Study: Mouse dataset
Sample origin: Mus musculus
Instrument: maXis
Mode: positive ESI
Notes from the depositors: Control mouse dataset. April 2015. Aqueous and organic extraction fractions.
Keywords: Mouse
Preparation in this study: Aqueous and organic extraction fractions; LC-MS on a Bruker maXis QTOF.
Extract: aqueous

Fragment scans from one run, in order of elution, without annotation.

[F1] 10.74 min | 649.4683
strong (>30%): 339.221 395.249 321.206
medium (5-30%): 649.466 357.229 340.226 293.177 647.436 322.214 319.199

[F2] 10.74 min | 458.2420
strong (>30%): 339.219 321.209 357.227 340.221
medium (5-30%): 322.215 131.002 337.198 136.925 337.172 356.720

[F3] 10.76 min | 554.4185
strong (>30%): 376.273 376.773 244.150 339.221
medium (5-30%): 321.210 131.000 223.049 377.275 395.246 340.224

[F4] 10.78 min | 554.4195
strong (>30%): 376.273 244.150 376.774 339.219 321.210
medium (5-30%): 131.001 223.048 377.276 112.027 357.231

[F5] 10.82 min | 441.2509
strong (>30%): 339.218 321.209 340.224
medium (5-30%): 322.213 357.232 323.224 345.251 338.191 155.030 367.208

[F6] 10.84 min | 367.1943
strong (>30%): 367.193
medium (5-30%): 179.039 97.966 105.000 209.047 249.073 149.010 339.222 177.057 231.065

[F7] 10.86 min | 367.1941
strong (>30%): 367.193
medium (5-30%): 319.196 337.205 97.964 255.119 340.222 215.057 305.229 137.029 249.079

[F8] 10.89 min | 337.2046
strong (>30%): 337.206 319.196 174.988
medium (5-30%): 185.007 189.005 165.019 198.999 199.023 170.992 153.020

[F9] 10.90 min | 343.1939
strong (>30%): 337.204 319.192 343.193
medium (5-30%): 320.195 338.207 110.974 321.227 161.133 263.133 303.215

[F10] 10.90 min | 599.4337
strong (>30%): 337.204 319.194
medium (5-30%): 338.209 320.196 355.216
weak (<5%): 339.208 321.224 321.199

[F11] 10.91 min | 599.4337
strong (>30%): 337.204 319.194
medium (5-30%): 320.197 338.208 355.215
weak (<5%): 339.210 321.215 321.203

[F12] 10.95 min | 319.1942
strong (>30%): 319.193
medium (5-30%): 110.973 107.084 133.101 109.099 167.044 221.079 97.967
weak (<5%): 253.101 137.065

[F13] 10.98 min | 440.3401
strong (>30%): 337.205 319.193
medium (5-30%): 338.208 320.196 355.215 95.086 339.216 341.190 93.071 323.177

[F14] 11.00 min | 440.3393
strong (>30%): 337.206 319.193
medium (5-30%): 338.208 339.217 320.192 321.211 109.100 355.212 149.134 340.223

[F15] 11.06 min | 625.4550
strong (>30%): 622.028 623.029 343.193
medium (5-30%): 540.006 344.195 361.205 477.991 605.451 321.227 415.968

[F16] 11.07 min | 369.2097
strong (>30%): 369.209 337.206
medium (5-30%): 217.074 331.175 186.025 328.193 168.061 110.975 285.959 297.134

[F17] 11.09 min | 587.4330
strong (>30%): 337.203 319.197
medium (5-30%): 303.214 320.199 237.058 343.201 280.132 320.049 161.128 557.291

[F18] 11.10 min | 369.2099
strong (>30%): 369.207
medium (5-30%): 367.189 251.100 341.190 104.996 323.180 319.197 320.195 337.204 160.059

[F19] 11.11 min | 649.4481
strong (>30%): 369.209 370.212
medium (5-30%): 367.197 387.221 337.208 368.197 354.233
weak (<5%): 233.097 353.231 320.199

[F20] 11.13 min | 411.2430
strong (>30%): 337.203 319.192
medium (5-30%): 301.142 320.211 339.226 338.208 369.213 326.059 327.208 341.217

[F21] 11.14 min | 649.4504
strong (>30%): 369.211 367.194 370.214
medium (5-30%): 349.201 371.224 387.216 319.190 337.204 368.200 429.207

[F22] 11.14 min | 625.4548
strong (>30%): 622.029 623.033
medium (5-30%): 540.007 343.195 477.989 325.211 455.982 541.011 321.227 605.450

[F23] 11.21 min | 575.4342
strong (>30%): 337.204 319.192
medium (5-30%): 338.205 320.198 301.210 339.215 355.211 313.210 239.246 573.392

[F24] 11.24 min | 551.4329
strong (>30%): 313.204 331.216 295.195
medium (5-30%): 314.207 257.246 332.222 296.199 275.257 313.251 239.239

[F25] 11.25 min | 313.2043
strong (>30%): 313.204 295.194
medium (5-30%): 151.079 194.122 111.120 184.985 183.054 199.100 179.170 296.203

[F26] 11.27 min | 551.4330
strong (>30%): 295.194 313.203 331.216
medium (5-30%): 257.245 332.213 314.207 296.198 303.738 303.235 276.215

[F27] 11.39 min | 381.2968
strong (>30%): 313.206 331.216 295.193
medium (5-30%): 314.206 296.200 233.109 360.247 333.243 333.230 337.202

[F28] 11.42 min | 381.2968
strong (>30%): 313.205 331.215 295.196 360.244
medium (5-30%): 314.206 315.208 319.187 337.211 342.234 223.088

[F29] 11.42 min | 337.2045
strong (>30%): 313.204 295.195 331.217
medium (5-30%): 314.205 296.200 332.218 181.053 171.000 323.229 152.988

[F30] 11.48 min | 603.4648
strong (>30%): 339.220 321.210
medium (5-30%): 357.230 340.224 322.214 337.204 319.195 358.234
weak (<5%): 325.209 320.200

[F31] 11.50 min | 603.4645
strong (>30%): 339.220 321.210
medium (5-30%): 357.231 340.223 322.213 358.232
weak (<5%): 341.224 323.217 325.210

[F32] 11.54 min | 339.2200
strong (>30%): 339.220 321.209
medium (5-30%): 322.208 185.012 112.997 157.037 319.206 199.027 197.011 122.979

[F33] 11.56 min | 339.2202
strong (>30%): 339.218 321.211 322.211
medium (5-30%): 171.001 156.995 185.010 110.976 91.053 237.024 216.075

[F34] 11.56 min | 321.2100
strong (>30%): 321.212
medium (5-30%): 121.097 319.195 135.114 265.260 195.065 110.977 149.134 191.076 80.022

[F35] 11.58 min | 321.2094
strong (>30%): 321.210
medium (5-30%): 163.149 97.968 167.140 273.137 177.164 191.176 137.063 107.086 171.035

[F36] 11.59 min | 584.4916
strong (>30%): 339.220 321.209 357.233 340.222
medium (5-30%): 327.226 299.136 322.213 135.112 163.151 269.142

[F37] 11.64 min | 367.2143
strong (>30%): 339.219 321.210
medium (5-30%): 322.215 340.220 357.234 131.002 213.078 342.234 343.213 159.007

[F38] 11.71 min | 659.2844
strong (>30%): 659.284
medium (5-30%): 336.172 339.179 391.159 341.258 334.162 365.233 321.210
weak (<5%): 269.101 519.113

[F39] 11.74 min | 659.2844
strong (>30%): 659.283
medium (5-30%): 353.241 365.230 336.170 377.242
weak (<5%): 594.152 354.241 317.200 359.222 392.282

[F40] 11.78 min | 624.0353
strong (>30%): 622.029
medium (5-30%): 540.006 477.989
weak (<5%): 393.970 558.013 475.994 455.990 351.961 624.034

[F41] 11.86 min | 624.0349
strong (>30%): 622.030
medium (5-30%): 540.004 477.995
weak (<5%): 393.970 558.016 475.996 457.984 624.040 247.933

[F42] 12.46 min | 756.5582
strong (>30%): 184.073 756.556
medium (5-30%): 185.075 146.980
weak (<5%): 439.281 478.321 487.756 530.686 121.051 404.761

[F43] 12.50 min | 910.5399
strong (>30%): 283.019
medium (5-30%): 305.982 284.026 651.555 627.547 649.514 283.137 337.279 286.994 652.536

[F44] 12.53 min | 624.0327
strong (>30%): 622.030
medium (5-30%): 540.005 477.992 558.018
weak (<5%): 475.994 413.973 393.970 331.953 455.983 624.032

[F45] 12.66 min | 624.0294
strong (>30%): 622.030
medium (5-30%): 540.006 558.017
weak (<5%): 393.967 541.013 624.034 455.990 475.991 477.990 415.971

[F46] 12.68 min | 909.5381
strong (>30%): 283.017 649.513
medium (5-30%): 909.549 305.977 286.985 337.280 666.489 728.878 854.908 453.743

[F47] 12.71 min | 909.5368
strong (>30%): 283.016
medium (5-30%): 909.533 337.276 184.073 651.529 650.510 286.992 629.546 338.274 649.507

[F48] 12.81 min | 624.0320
strong (>30%): 622.029
medium (5-30%): 540.003 558.012 477.992
weak (<5%): 393.973 624.037 541.015 475.991 415.975 455.984

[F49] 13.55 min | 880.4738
strong (>30%): 305.981 306.975
medium (5-30%): 880.479 104.106 735.491 463.345 556.761 159.109 275.972 640.236

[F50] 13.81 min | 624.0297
strong (>30%): 622.029
medium (5-30%): 540.007 477.992
weak (<5%): 393.968 558.016 415.979 455.984 541.009 413.974 331.954

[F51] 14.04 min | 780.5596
strong (>30%): 184.074
medium (5-30%): 146.979 721.459 780.548 723.490 597.481 734.533 598.488 639.552 577.510

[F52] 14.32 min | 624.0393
strong (>30%): 622.029
medium (5-30%): 540.010 541.008
weak (<5%): 558.013 477.989 475.993 415.965 393.972 624.034 331.957

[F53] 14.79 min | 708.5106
strong (>30%): 551.327 607.389 663.449 495.266 608.394 496.270
medium (5-30%): 664.456 552.329 439.206 665.467

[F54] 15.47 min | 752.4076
strong (>30%): 709.375 711.379 710.376
medium (5-30%): 712.377 226.951 567.045 448.986 709.483 256.887 264.982

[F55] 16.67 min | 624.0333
strong (>30%): 622.029
medium (5-30%): 540.006 477.989 558.017
weak (<5%): 393.970 455.984 475.995 541.007 415.973 624.034

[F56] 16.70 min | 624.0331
strong (>30%): 622.028
medium (5-30%): 540.005
weak (<5%): 477.989 541.007 558.016 475.993 393.968 415.970 455.983

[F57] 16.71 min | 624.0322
strong (>30%): 622.028
medium (5-30%): 540.006 558.015
weak (<5%): 477.989 455.988 393.973 475.991 624.032 331.953 351.958

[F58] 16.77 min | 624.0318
strong (>30%): 622.029
medium (5-30%): 540.006 477.989
weak (<5%): 558.014 455.987 475.995 624.030 393.970

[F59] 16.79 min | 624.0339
strong (>30%): 622.029
medium (5-30%): 540.006 477.988 558.011
weak (<5%): 393.970 475.995 624.032 455.983 541.007
